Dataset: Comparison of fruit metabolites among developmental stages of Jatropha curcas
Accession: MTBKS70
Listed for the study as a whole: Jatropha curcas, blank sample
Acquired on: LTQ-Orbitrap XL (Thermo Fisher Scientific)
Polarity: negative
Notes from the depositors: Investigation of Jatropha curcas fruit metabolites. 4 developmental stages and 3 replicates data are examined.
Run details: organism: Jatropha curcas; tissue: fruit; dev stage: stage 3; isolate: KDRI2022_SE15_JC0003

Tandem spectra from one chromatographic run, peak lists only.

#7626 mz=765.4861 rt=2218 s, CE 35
721.3214,100

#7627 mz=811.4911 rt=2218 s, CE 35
405.1660,100
591.9769,41
655.2048,74
752.4495,94

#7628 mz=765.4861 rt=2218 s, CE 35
721.3758,100
722.3718,67

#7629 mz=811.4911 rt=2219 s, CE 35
758.2518,100

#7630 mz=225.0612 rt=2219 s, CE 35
179.0491,100

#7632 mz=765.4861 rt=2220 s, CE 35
721.3299,100

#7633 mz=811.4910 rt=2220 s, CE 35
639.3891,100
779.0185,68

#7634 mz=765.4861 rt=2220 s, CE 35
721.3807,100
722.3713,29

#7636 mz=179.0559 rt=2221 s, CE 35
71.1017,8
87.0512,12
89.0359,63
101.0787,11
113.0846,16
119.0128,47
130.9184,18
143.0752,74
148.9320,8
161.0505,100

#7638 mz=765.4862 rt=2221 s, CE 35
721.3149,100

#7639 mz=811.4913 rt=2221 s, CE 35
465.2497,35
769.2280,100

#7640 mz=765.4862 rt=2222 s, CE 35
721.5507,93
722.4044,100
